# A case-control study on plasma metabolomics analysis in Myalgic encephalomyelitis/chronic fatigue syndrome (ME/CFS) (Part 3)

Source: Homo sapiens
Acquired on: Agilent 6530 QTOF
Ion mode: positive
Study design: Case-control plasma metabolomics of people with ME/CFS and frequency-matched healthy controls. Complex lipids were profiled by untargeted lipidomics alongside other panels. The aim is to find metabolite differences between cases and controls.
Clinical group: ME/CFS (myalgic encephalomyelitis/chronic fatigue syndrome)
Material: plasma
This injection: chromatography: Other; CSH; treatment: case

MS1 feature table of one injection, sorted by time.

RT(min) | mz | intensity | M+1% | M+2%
7.51 | 252.229 | 2.5e3 | - | -
7.51 | 566.948 | 2.3e3 | - | -
7.52 | 615.577 | 2.5e3 | - | -
7.53 | 390.283 | 2.9e3 | - | -
7.53 | 685.654 | 2.5e3 | - | -
7.55 | 698.664 | 7.1e3 | 48 | -
7.55 | 614.569 | 6.4e3 | - | -
7.55 | 579.534 | 4.5e3 | 57 | -
7.55 | 670.628 | 2.4e3 | - | -
7.55 | 656.618 | 2.2e3 | - | -
7.55 | 198.180 | 2.2e3 | - | -
7.55 | 684.647 | 4.9e3 | - | -
7.56 | 381.282 | 2.9e3 | - | -
7.58 | 640.586 | 3.3e3 | - | -
7.58 | 238.213 | 2.9e3 | - | -
7.58 | 566.941 | 2.6e3 | - | -
7.58 | 870.430 | 2.3e3 | 70 | -
7.59 | 255.235 | 6.9e3 | - | -
7.59 | 352.108 | 3.5e3 | - | -
7.59 | 957.529 | 3.0e3 | 62 | -
7.59 | 592.946 | 2.6e3 | - | -
7.60 | 236.167 | 6.9e3 | - | -
7.60 | 195.123 | 5.5e3 | - | -
7.60 | 199.171 | 4.0e3 | - | -
7.60 | 242.118 | 3.5e3 | - | -
7.60 | 198.860 | 3.5e3 | - | -
7.60 | 269.247 | 3.3e3 | - | -
7.60 | 464.377 | 3.1e3 | - | -
7.60 | 971.547 | 2.4e3 | - | -
7.60 | 411.178 | 2.3e3 | - | -
7.60 | 724.674 | 2.2e3 | - | -
7.60 | 1294.358 | 4.9e3 | - | -
7.60 | 195.120 | 4.2e3 | - | -
7.61 | 1295.360 | 6.6e3 | 119 | 86
7.62 | 300.145 | 5.9e3 | - | -
7.62 | 750.733 | 2.3e3 | - | -
7.63 | 390.282 | 2.9e3 | - | -
7.63 | 480.393 | 2.8e3 | - | -
7.63 | 178.118 | 2.8e3 | - | -
7.64 | 630.617 | 6.5e3 | 52 | -
7.64 | 692.663 | 4.2e3 | 54 | -
7.64 | 670.610 | 3.3e3 | 49 | -
7.64 | 258.098 | 3.9e3 | - | -
7.65 | 303.307 | 5.5e3 | - | -
7.65 | 749.746 | 3.2e3 | - | -
7.65 | 381.284 | 2.4e3 | - | -
7.66 | 735.731 | 3.9e3 | - | -
7.66 | 834.675 | 3.5e3 | 72 | -
7.67 | 812.695 | 7.5e3 | 57 | -
7.67 | 604.602 | 6.4e3 | 63 | -
7.67 | 834.685 | 4.6e3 | 55 | -
7.67 | 254.241 | 3.4e3 | - | -
7.67 | 381.288 | 2.3e3 | - | -
7.68 | 829.714 | 3.7e3 | 72 | -
7.68 | 523.880 | 3.3e3 | - | -
7.68 | 165.113 | 3.0e3 | - | -
7.69 | 138.126 | 4.7e3 | - | -
7.69 | 709.714 | 3.7e3 | - | -
7.69 | 136.067 | 2.6e3 | - | -
7.69 | 217.108 | 2.2e3 | - | -
7.70 | 450.360 | 2.5e3 | - | -
7.70 | 533.902 | 2.3e3 | - | -
7.71 | 666.650 | 3.9e3 | - | -
7.71 | 606.609 | 2.4e3 | - | -
7.72 | 159.031 | 3.6e3 | - | -
7.72 | 370.353 | 3.2e3 | - | -
7.72 | 656.589 | 3.2e3 | 47 | -
7.72 | 551.928 | 3.1e3 | - | -
7.72 | 723.733 | 2.2e3 | - | -
7.73 | 352.248 | 2.7e3 | - | -
7.73 | 464.371 | 2.7e3 | - | -
7.73 | 134.099 | 2.5e3 | - | -
7.73 | 454.232 | 2.4e3 | - | -
7.73 | 698.643 | 2.2e3 | - | -
7.74 | 559.948 | 3.6e3 | - | -
7.74 | 302.146 | 3.4e3 | - | -
7.74 | 548.926 | 3.3e3 | - | -
7.74 | 269.251 | 3.0e3 | - | -
7.74 | 684.634 | 2.9e3 | - | -
7.74 | 214.090 | 2.7e3 | - | -
7.74 | 276.199 | 2.4e3 | - | -
7.74 | 199.175 | 2.8e3 | - | -
7.75 | 369.350 | 5.7e3 | - | -
7.75 | 214.085 | 2.4e3 | - | -
7.75 | 383.326 | 2.3e3 | - | -
7.75 | 151.096 | 2.3e3 | - | -
7.76 | 153.138 | 4.2e3 | - | -
7.77 | 136.066 | 2.8e3 | - | -
7.77 | 533.907 | 2.4e3 | - | -
7.77 | 198.862 | 2.3e3 | - | -
7.78 | 205.188 | 3.9e3 | - | -
7.78 | 352.110 | 3.3e3 | - | -
7.78 | 254.241 | 3.1e3 | - | -
7.79 | 196.863 | 3.1e3 | - | -
7.79 | 300.145 | 5.4e3 | - | -
7.79 | 238.209 | 3.5e3 | - | -
7.79 | 302.148 | 2.6e3 | - | -
7.79 | 219.205 | 2.4e3 | - | -
7.80 | 381.287 | 2.7e3 | - | -
7.80 | 752.561 | 2.6e3 | - | -
7.80 | 664.462 | 2.4e3 | - | -
7.80 | 281.162 | 2.3e3 | - | -
7.82 | 165.115 | 2.7e3 | - | -
7.82 | 520.885 | 2.3e3 | 54 | -
7.84 | 664.573 | 2.7e3 | - | -
7.84 | 200.073 | 3.3e3 | - | -
7.84 | 411.184 | 2.6e3 | - | -
7.84 | 239.152 | 2.2e3 | - | -
7.86 | 381.285 | 2.5e3 | - | -
7.87 | 165.112 | 2.6e3 | - | -
7.88 | 300.149 | 5.7e3 | - | -
7.88 | 650.642 | 4.2e3 | 47 | -
7.88 | 662.650 | 2.4e3 | - | -
7.88 | 134.096 | 2.1e3 | - | -
7.89 | 238.208 | 3.7e3 | - | -
7.89 | 924.014 | 3.1e3 | - | -
7.89 | 467.244 | 2.9e3 | - | -
7.89 | 230.142 | 4.4e3 | - | -
7.89 | 625.630 | 2.8e3 | - | -
7.90 | 300.146 | 5.2e3 | - | -
7.90 | 252.225 | 3.0e3 | - | -
7.91 | 150.028 | 2.1e3 | - | -
7.92 | 624.626 | 6.0e3 | - | -
7.92 | 269.246 | 3.7e3 | - | -
7.92 | 778.605 | 2.2e3 | - | -
7.92 | 544.924 | 2.1e3 | - | -
7.93 | 536.438 | 2.9e3 | - | -
7.94 | 663.454 | 4.8e3 | - | -
7.94 | 413.266 | 3.9e3 | - | -
7.94 | 167.150 | 2.2e3 | - | -
7.94 | 910.260 | 3.9e3 | - | -
7.94 | 250.987 | 3.6e3 | - | -
7.94 | 924.022 | 2.4e3 | - | -
7.94 | 350.305 | 2.3e3 | - | -
7.95 | 436.327 | 2.5e3 | - | -
7.96 | 283.259 | 2.9e3 | - | -
7.96 | 664.457 | 2.3e3 | - | -
7.97 | 933.270 | 4.0e3 | 79 | 99
7.97 | 752.566 | 3.2e3 | - | -
7.98 | 205.190 | 3.2e3 | - | -
7.98 | 272.262 | 2.6e3 | - | -
7.98 | 178.120 | 2.4e3 | - | -
7.98 | 323.197 | 2.4e3 | - | -
7.99 | 435.321 | 5.9e3 | - | -
7.99 | 352.108 | 3.6e3 | - | -
7.99 | 200.074 | 3.3e3 | - | -
7.99 | 352.249 | 3.2e3 | - | -
7.99 | 265.146 | 2.4e3 | - | -
7.99 | 480.396 | 2.2e3 | - | -
8.01 | 618.618 | 4.6e3 | - | -
8.01 | 619.619 | 3.1e3 | 40 | -
8.01 | 680.669 | 3.0e3 | 54 | -
8.03 | 123.084 | 2.8e3 | - | -
8.03 | 723.734 | 2.5e3 | - | -
8.04 | 1368.376 | 5.0e3 | 118 | -
8.04 | 178.125 | 2.5e3 | - | -
8.04 | 545.929 | 2.5e3 | - | -
8.05 | 136.069 | 3.2e3 | - | -
8.06 | 695.145 | 4.7e3 | - | -
8.06 | 258.101 | 3.5e3 | - | -
8.07 | 592.947 | 2.3e3 | - | -
8.08 | 283.265 | 3.2e3 | - | -
8.08 | 390.285 | 3.1e3 | - | -
8.08 | 214.091 | 2.5e3 | - | -
8.09 | 302.145 | 3.1e3 | - | -
8.09 | 151.095 | 2.4e3 | - | -
8.11 | 592.954 | 2.7e3 | - | -
8.11 | 281.164 | 2.2e3 | - | -
8.11 | 198.176 | 2.1e3 | - | -
8.13 | 480.397 | 3.0e3 | - | -
8.14 | 272.260 | 2.5e3 | - | -
8.15 | 159.032 | 2.3e3 | - | -
8.16 | 426.200 | 7.9e3 | - | -
8.16 | 540.468 | 6.3e3 | 50 | -
8.16 | 607.564 | 3.3e3 | - | -
8.17 | 726.696 | 4.1e3 | - | -
8.17 | 712.681 | 2.5e3 | - | -
8.17 | 219.205 | 2.4e3 | - | -
8.18 | 194.118 | 5.3e3 | - | -
8.18 | 642.600 | 5.3e3 | 42 | -
8.18 | 258.098 | 3.5e3 | - | -
8.18 | 178.122 | 2.9e3 | - | -
8.18 | 436.333 | 2.8e3 | - | -
8.18 | 748.039 | 2.5e3 | - | -
8.18 | 684.647 | 2.1e3 | 52 | -
8.18 | 533.901 | 2.3e3 | - | -
8.19 | 228.104 | 4.7e3 | - | -
8.19 | 752.563 | 2.3e3 | - | -
8.19 | 134.099 | 2.3e3 | - | -
8.20 | 140.903 | 2.4e3 | - | -
8.20 | 368.268 | 2.4e3 | - | -
8.20 | 323.193 | 2.2e3 | - | -
8.21 | 454.230 | 3.0e3 | - | -
8.21 | 126.108 | 2.5e3 | - | -
8.22 | 238.210 | 3.4e3 | - | -
8.22 | 239.145 | 2.5e3 | - | -
8.22 | 411.186 | 2.4e3 | - | -
8.22 | 480.388 | 2.2e3 | - | -
8.23 | 566.945 | 3.4e3 | - | -
8.23 | 242.119 | 2.9e3 | - | -
8.23 | 199.172 | 3.7e3 | - | -
8.23 | 252.223 | 3.3e3 | - | -
8.23 | 638.644 | 2.2e3 | - | -
8.24 | 283.262 | 3.4e3 | - | -
8.24 | 369.349 | 3.2e3 | - | -
8.24 | 523.880 | 2.5e3 | 52 | -
8.25 | 551.927 | 3.9e3 | - | -
8.25 | 196.865 | 2.3e3 | - | -
8.25 | 752.567 | 2.2e3 | - | -
8.27 | 275.278 | 4.0e3 | - | -
8.27 | 258.102 | 3.5e3 | - | -
8.27 | 256.820 | 3.2e3 | - | -
8.27 | 151.098 | 2.5e3 | - | -
8.28 | 236.169 | 4.6e3 | - | -
8.28 | 136.068 | 3.7e3 | - | -
8.28 | 352.246 | 3.9e3 | - | -
8.29 | 664.459 | 2.2e3 | - | -
8.30 | 214.092 | 2.4e3 | - | -
8.32 | 751.761 | 7.0e3 | 43 | -
8.32 | 694.681 | 6.5e3 | 65 | -
8.32 | 672.623 | 4.1e3 | 52 | -
8.32 | 230.140 | 3.7e3 | - | -
8.32 | 205.190 | 3.0e3 | - | -
8.33 | 737.748 | 7.8e3 | 60 | -
8.33 | 200.072 | 3.2e3 | - | -
8.33 | 228.107 | 3.7e3 | - | -
8.33 | 254.823 | 3.2e3 | - | -
8.33 | 126.104 | 2.3e3 | - | -
8.34 | 752.555 | 2.3e3 | - | -
8.35 | 413.266 | 4.0e3 | - | -
8.36 | 188.054 | 5.0e3 | - | -
8.36 | 924.010 | 2.7e3 | - | -
8.38 | 535.428 | 5.9e3 | - | -
8.38 | 258.098 | 3.0e3 | - | -
8.38 | 548.927 | 2.9e3 | - | -
8.38 | 283.259 | 2.5e3 | - | -
8.38 | 281.166 | 2.2e3 | - | -
8.38 | 242.120 | 2.6e3 | - | -
8.39 | 165.112 | 3.1e3 | - | -
8.39 | 269.246 | 2.2e3 | - | -
8.41 | 1442.398 | 3.9e3 | 103 | -
8.41 | 766.581 | 2.5e3 | - | -
8.42 | 125.986 | 2.2e3 | - | -
8.43 | 663.450 | 3.6e3 | - | -
8.43 | 198.862 | 2.7e3 | - | -
8.43 | 435.319 | 5.8e3 | - | -
8.43 | 269.250 | 2.9e3 | - | -
8.43 | 1007.287 | 2.5e3 | - | -
8.44 | 242.227 | 5.4e3 | - | -
8.44 | 252.226 | 3.4e3 | - | -
8.44 | 136.067 | 3.0e3 | - | -
8.44 | 302.148 | 2.9e3 | - | -
8.45 | 1008.293 | 2.9e3 | - | -
8.46 | 206.090 | 4.2e3 | - | -
8.46 | 467.247 | 2.2e3 | - | -
8.46 | 533.900 | 2.1e3 | - | -
8.47 | 199.175 | 2.9e3 | - | -
8.48 | 381.283 | 3.0e3 | - | -
8.49 | 255.235 | 7.8e3 | - | -
8.49 | 230.142 | 3.2e3 | - | -
8.50 | 542.484 | 2.7e3 | - | -
8.50 | 653.658 | 2.3e3 | - | -
8.50 | 134.099 | 2.1e3 | - | -
8.51 | 664.659 | 4.2e3 | 60 | -
8.51 | 283.261 | 3.3e3 | - | -
8.52 | 435.320 | 5.1e3 | - | -
8.52 | 480.395 | 3.5e3 | - | -
8.52 | 265.143 | 2.3e3 | - | -
8.52 | 652.658 | 6.4e3 | 47 | 21
8.52 | 150.027 | 2.4e3 | - | -
8.52 | 450.358 | 2.3e3 | - | -
8.52 | 196.864 | 2.3e3 | - | -
8.53 | 254.237 | 2.4e3 | - | -
8.54 | 520.882 | 2.4e3 | - | -
8.57 | 269.250 | 3.1e3 | - | -
8.57 | 559.948 | 3.9e3 | - | -
8.58 | 236.166 | 5.3e3 | - | -
8.58 | 198.859 | 2.9e3 | - | -
8.58 | 151.095 | 2.6e3 | - | -
8.59 | 199.172 | 2.8e3 | - | -
8.59 | 606.973 | 2.7e3 | - | -
8.60 | 239.146 | 3.0e3 | - | -
8.61 | 250.989 | 3.9e3 | - | -
8.61 | 302.148 | 3.1e3 | - | -
8.61 | 368.266 | 2.4e3 | - | -
8.61 | 606.967 | 2.2e3 | - | -
8.62 | 230.137 | 3.0e3 | - | -
8.62 | 238.214 | 2.7e3 | - | -
8.62 | 480.391 | 3.1e3 | - | -
8.62 | 533.905 | 2.9e3 | - | -
8.62 | 276.202 | 2.2e3 | - | -
8.63 | 435.322 | 5.3e3 | - | -
8.63 | 138.126 | 4.3e3 | - | -
8.63 | 228.105 | 4.2e3 | - | -
8.63 | 302.144 | 2.8e3 | - | -
8.63 | 436.332 | 2.4e3 | - | -
8.64 | 392.288 | 7.1e3 | 26 | -
8.64 | 138.906 | 3.9e3 | - | -
8.65 | 136.064 | 3.4e3 | - | -
8.66 | 236.167 | 6.7e3 | - | -
8.66 | 256.819 | 2.9e3 | - | -
8.66 | 283.259 | 2.2e3 | - | -
8.67 | 258.102 | 3.0e3 | - | -
8.67 | 663.454 | 3.8e3 | - | -
8.67 | 352.108 | 3.8e3 | - | -
8.67 | 166.099 | 2.5e3 | - | -
8.68 | 454.234 | 2.4e3 | - | -
8.70 | 778.628 | 2.6e3 | - | -
8.71 | 153.137 | 4.1e3 | - | -
8.71 | 269.250 | 2.8e3 | - | -
8.72 | 752.565 | 2.8e3 | - | -
8.72 | 450.356 | 2.7e3 | - | -
8.72 | 352.252 | 2.4e3 | - | -
8.72 | 134.099 | 2.3e3 | - | -
8.73 | 200.072 | 3.6e3 | - | -
8.73 | 281.258 | 2.2e3 | - | -
8.75 | 214.089 | 3.5e3 | - | -
8.76 | 1519.412 | 4.8e3 | 58 | 38
8.76 | 436.326 | 2.8e3 | - | -
8.76 | 151.098 | 2.6e3 | - | -
8.77 | 381.284 | 2.9e3 | - | -
8.77 | 748.038 | 2.7e3 | - | -
8.77 | 238.210 | 4.2e3 | - | -
8.77 | 275.277 | 3.7e3 | - | -
8.77 | 550.628 | 3.4e3 | - | -
8.77 | 199.172 | 3.2e3 | - | -
8.77 | 281.165 | 2.6e3 | - | -
8.78 | 1517.417 | 3.8e3 | 108 | -
8.78 | 242.121 | 3.2e3 | - | -
8.78 | 200.076 | 2.6e3 | - | -
8.78 | 1516.415 | 2.5e3 | - | -
8.79 | 300.145 | 5.7e3 | - | -
8.79 | 195.122 | 4.6e3 | - | -
8.80 | 242.225 | 5.5e3 | - | -
8.80 | 283.262 | 2.8e3 | - | -
8.80 | 323.195 | 2.3e3 | - | -
8.81 | 440.215 | 6.5e3 | - | -
8.81 | 178.121 | 2.8e3 | - | -
8.82 | 230.138 | 4.1e3 | - | -
8.82 | 199.174 | 3.3e3 | - | -
8.82 | 265.144 | 2.6e3 | - | -
8.82 | 664.464 | 2.2e3 | - | -
8.83 | 254.243 | 2.8e3 | - | -
8.84 | 352.246 | 3.3e3 | - | -
8.84 | 778.649 | 2.7e3 | - | -
8.84 | 150.026 | 2.6e3 | - | -
8.86 | 218.120 | 2.2e3 | - | -
8.87 | 778.634 | 2.7e3 | - | -
8.87 | 350.257 | 2.7e3 | - | -
8.87 | 536.909 | 2.2e3 | - | -
8.87 | 126.107 | 2.1e3 | - | -
8.87 | 1059.290 | 2.1e3 | 59 | -
8.88 | 159.029 | 3.5e3 | - | -
8.88 | 258.099 | 2.9e3 | - | -
8.88 | 200.076 | 2.3e3 | - | -
8.88 | 350.306 | 2.2e3 | - | -
8.89 | 592.952 | 2.7e3 | 49 | -
8.90 | 1058.293 | 4.4e3 | - | -
8.90 | 381.289 | 3.1e3 | - | -
8.91 | 550.630 | 2.6e3 | - | -
8.92 | 678.671 | 2.5e3 | - | -
8.92 | 467.243 | 2.2e3 | - | -
8.92 | 411.188 | 2.6e3 | - | -
8.92 | 214.087 | 2.5e3 | - | -
8.93 | 255.236 | 7.3e3 | - | -
8.93 | 551.629 | 2.3e3 | - | -
8.94 | 200.075 | 2.3e3 | - | -
8.95 | 480.391 | 3.1e3 | - | -
8.95 | 752.566 | 2.5e3 | - | -
8.95 | 910.746 | 2.2e3 | 77 | -
8.96 | 464.374 | 4.1e3 | 28 | -
8.96 | 924.010 | 3.1e3 | - | -
8.96 | 196.865 | 3.1e3 | - | -
8.96 | 533.908 | 2.5e3 | - | -
8.98 | 238.207 | 3.8e3 | - | -
8.98 | 230.139 | 3.5e3 | - | -
8.98 | 281.262 | 2.2e3 | - | -
8.99 | 778.631 | 2.5e3 | - | -
9.00 | 151.093 | 2.4e3 | - | -
9.00 | 369.353 | 2.2e3 | - | -
9.01 | 275.276 | 3.7e3 | - | -
9.02 | 283.262 | 3.1e3 | - | -
9.02 | 200.073 | 3.1e3 | - | -
9.05 | 752.561 | 2.2e3 | - | -
9.06 | 411.181 | 2.6e3 | - | -
9.06 | 214.091 | 2.4e3 | - | -
9.06 | 592.950 | 2.2e3 | - | -
9.07 | 352.248 | 3.6e3 | - | -
9.08 | 523.881 | 4.0e3 | - | -
9.08 | 136.068 | 3.3e3 | - | -
9.09 | 252.226 | 4.0e3 | - | -
9.09 | 250.987 | 3.7e3 | - | -
9.09 | 254.822 | 2.3e3 | - | -
9.10 | 942.752 | 3.6e3 | 52 | -
9.10 | 1590.437 | 2.7e3 | 125 | -
9.10 | 151.096 | 2.4e3 | - | -
9.10 | 414.274 | 2.3e3 | - | -
9.10 | 381.287 | 2.3e3 | - | -
9.11 | 302.145 | 3.8e3 | - | -
9.11 | 238.209 | 3.6e3 | - | -
